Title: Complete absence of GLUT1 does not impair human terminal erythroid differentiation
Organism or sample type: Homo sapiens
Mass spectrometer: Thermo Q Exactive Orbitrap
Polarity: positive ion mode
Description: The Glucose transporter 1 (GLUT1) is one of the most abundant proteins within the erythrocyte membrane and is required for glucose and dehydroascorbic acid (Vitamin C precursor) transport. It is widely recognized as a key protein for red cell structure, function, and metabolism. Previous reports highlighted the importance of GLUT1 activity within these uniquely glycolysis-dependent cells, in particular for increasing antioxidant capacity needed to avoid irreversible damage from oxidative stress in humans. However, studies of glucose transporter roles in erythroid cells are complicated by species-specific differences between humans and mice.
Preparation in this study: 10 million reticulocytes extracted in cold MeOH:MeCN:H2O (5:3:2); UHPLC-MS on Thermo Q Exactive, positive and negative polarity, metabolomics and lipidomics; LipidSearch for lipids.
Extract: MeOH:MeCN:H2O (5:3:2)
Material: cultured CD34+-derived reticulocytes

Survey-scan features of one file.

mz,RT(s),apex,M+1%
122.071,211,7.4e4,-
136.087,211,5.1e4,-
456.368,211,2.7e4,-
484.399,211,2.6e4,-
148.087,211,2.0e4,-
439.341,211,1.7e4,-
461.323,211,1.5e4,-
175.098,211,1.4e4,-
610.488,211,1.4e4,-
518.321,211,1.1e4,-
191.128,211,1.0e4,-
754.537,211,8.1e3,-
177.077,211,7.7e3,-
796.580,211,6.8e3,-
181.145,211,6.3e3,-
139.098,211,6.2e3,-
163.990,211,5.7e3,-
139.087,211,5.0e3,-
153.139,211,4.9e3,-
283.263,211,4.9e3,-
807.633,211,4.9e3,-
809.585,211,2.2e4,-
496.339,211,1.9e4,34
233.115,211,1.5e4,-
838.556,211,1.2e4,65
794.530,211,6.8e3,-
223.180,211,6.6e3,-
257.136,211,5.1e3,-
768.587,212,3.4e4,-
757.554,212,1.7e4,-
818.600,212,1.7e4,-
795.606,212,1.5e4,-
773.525,212,1.4e4,-
781.556,212,1.1e4,-
820.619,212,9.5e3,-
792.585,212,7.1e3,-
698.254,212,6.8e3,71
771.607,212,6.8e3,-
704.211,212,5.8e3,-
254.140,212,5.8e3,-
830.551,212,5.8e3,-
214.253,212,5.6e3,-
200.972,212,4.9e3,-
193.131,212,4.9e3,-
750.542,212,5.5e4,-
764.520,212,4.6e4,-
786.502,212,2.5e4,50
173.078,212,2.0e4,-
415.356,212,1.4e4,-
383.330,212,1.4e4,-
566.462,212,1.3e4,-
520.355,212,1.1e4,-
385.178,212,9.5e3,-
834.217,212,9.0e3,-
835.600,212,7.6e3,-
350.326,212,7.5e3,-
774.599,212,6.7e3,-
540.498,212,5.3e3,-
153.077,213,6.2e3,-
745.590,213,5.8e3,-
281.165,213,5.6e3,-
903.818,213,5.3e3,-
184.058,213,1.6e5,-
522.436,214,1.8e4,-
527.391,214,1.4e4,-
267.185,214,1.0e4,-
401.341,214,8.7e3,-
99.513,214,6.5e3,-
256.820,214,5.6e3,-
772.521,214,2.9e4,-
483.365,214,2.6e4,-
765.523,214,2.3e4,-
478.410,214,2.2e4,-
760.487,214,1.7e4,-
255.058,214,1.4e4,-
794.501,214,1.2e4,62
196.865,214,9.5e3,-
841.527,214,7.2e3,82
212.053,214,6.6e3,-
234.894,214,5.7e3,-
774.534,214,5.5e3,-
163.907,214,5.2e3,-
429.240,215,7.6e4,27
279.159,215,4.9e4,-
803.541,215,3.2e4,53
387.325,215,1.5e4,-
531.390,215,1.4e4,-
366.372,215,7.3e3,-
301.141,215,6.8e3,-
149.023,215,2.7e5,8
439.339,215,1.5e4,-
167.034,215,1.4e4,-
190.050,215,8.0e3,-
790.621,215,5.5e3,-
140.082,216,2.4e5,7
179.093,216,2.2e5,9
123.079,216,1.5e5,-
112.087,216,1.4e5,-
111.092,216,1.4e5,-
163.098,216,1.3e5,9
